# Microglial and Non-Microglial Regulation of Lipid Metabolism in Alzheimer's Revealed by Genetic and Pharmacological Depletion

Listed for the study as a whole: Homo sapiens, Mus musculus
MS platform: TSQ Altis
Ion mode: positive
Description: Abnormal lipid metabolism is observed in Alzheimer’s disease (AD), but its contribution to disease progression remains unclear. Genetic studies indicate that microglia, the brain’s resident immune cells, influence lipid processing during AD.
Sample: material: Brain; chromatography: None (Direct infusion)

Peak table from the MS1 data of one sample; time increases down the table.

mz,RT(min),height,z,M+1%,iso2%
726.5,5.89,4.0e5,-,-,-
628.3,5.89,3.9e5,-,-,-
629.3,5.89,3.6e5,-,-,-
728.8,5.89,2.9e5,-,-,-
698.4,5.90,5.3e5,-,-,-
915.4,5.91,4.1e5,-,-,-
870.5,5.91,3.0e5,-,-,-
779.4,5.93,6.7e5,-,-,-
780.3,5.93,6.5e5,-,-,-
643.5,5.93,4.0e5,1,59,-
634.9,5.93,3.2e5,-,-,-
644.8,5.93,2.8e5,-,-,-
750.2,5.94,4.8e5,-,-,-
785.5,5.94,4.1e5,-,-,-
856.6,5.94,3.8e5,-,-,-
749.6,5.94,2.8e5,-,-,-
623.0,5.94,2.7e5,-,-,-
825.4,5.95,4.4e5,-,-,-
678.0,5.95,4.2e5,-,-,-
677.1,5.95,4.1e5,-,-,-
897.5,5.95,3.8e5,-,-,-
691.3,5.97,3.4e5,-,-,-
886.6,5.97,3.3e5,1,86,-
934.6,5.97,2.8e5,-,-,-
979.8,5.97,2.8e5,-,-,-
633.3,5.97,2.7e5,-,-,-
762.8,5.98,3.1e5,-,-,-
797.2,5.99,4.4e5,-,-,-
821.2,5.99,3.1e5,-,-,-
871.4,6.01,3.7e5,1,86,-
611.2,6.01,3.0e5,-,-,-
662.1,6.01,3.0e5,-,-,-
870.9,6.01,2.8e5,-,-,-
822.2,6.01,2.7e5,-,-,-
609.2,6.02,6.1e5,-,-,-
714.8,6.02,3.3e5,-,-,-
833.8,6.02,3.1e5,-,-,-
921.6,6.03,5.5e5,1,85,-
655.2,6.03,4.6e5,1,53,-
654.3,6.03,3.6e5,-,-,-
802.8,6.03,3.1e5,-,-,-
920.5,6.03,2.7e5,-,-,-
759.5,6.05,4.2e5,-,-,-
868.4,6.05,3.5e5,-,-,-
650.3,6.05,3.2e5,-,-,-
867.5,6.05,2.9e5,-,-,-
603.7,6.06,3.8e5,-,-,-
661.4,6.06,3.5e5,1,62,-
619.0,6.06,2.9e5,-,-,-
896.4,6.07,3.2e5,-,-,-
703.4,6.09,4.6e5,-,-,-
669.1,6.09,2.7e5,-,-,-
602.4,6.10,4.5e5,-,-,-
959.6,6.11,3.8e5,-,-,-
957.8,6.11,3.6e5,1,80,-
971.3,6.13,2.9e5,1,96,-
876.5,6.13,2.8e5,-,-,-
804.6,6.14,3.5e5,-,-,-
906.2,6.14,2.8e5,-,-,-
758.9,6.14,2.8e5,-,-,-
754.0,6.15,4.2e5,-,-,-
610.4,6.17,3.0e5,-,-,-
880.4,6.17,3.0e5,-,-,-
828.0,6.17,3.0e5,-,-,-
891.4,6.17,2.8e5,-,-,-
982.3,6.17,2.8e5,-,-,-
751.3,6.18,4.1e5,-,-,-
615.1,6.18,3.2e5,-,-,-
705.2,6.18,3.1e5,-,-,-
707.9,6.18,3.0e5,-,-,-
889.5,6.18,2.9e5,1,90,-
620.4,6.19,3.5e5,-,-,-
621.7,6.19,3.2e5,-,-,-
619.4,6.19,3.1e5,-,-,-
658.2,6.19,2.8e5,-,-,-
710.4,6.21,5.0e5,-,-,-
674.3,6.21,4.2e5,-,-,-
675.2,6.21,3.6e5,-,-,-
717.6,6.21,2.7e5,-,-,-
659.0,6.22,3.6e5,-,-,-
727.8,6.22,2.9e5,-,-,-
826.0,6.22,2.9e5,-,-,-
779.5,6.23,5.1e5,-,-,-
611.3,6.23,3.2e5,-,-,-
832.9,6.23,3.0e5,-,-,-
646.8,6.23,3.0e5,-,-,-
906.5,6.23,2.7e5,-,-,-
718.1,6.23,2.7e5,-,-,-
727.3,6.25,5.3e5,1,75,-
644.3,6.25,3.5e5,-,-,-
755.7,6.25,3.1e5,-,-,-
963.8,6.25,2.7e5,-,-,-
830.5,6.26,6.6e5,-,-,-
829.5,6.26,5.8e5,-,-,-
614.0,6.26,3.9e5,-,-,-
928.6,6.26,3.7e5,-,-,-
927.7,6.26,3.7e5,-,-,-
828.5,6.26,3.2e5,-,-,-
698.4,6.27,2.8e5,-,-,-
736.6,6.29,3.9e5,-,-,-
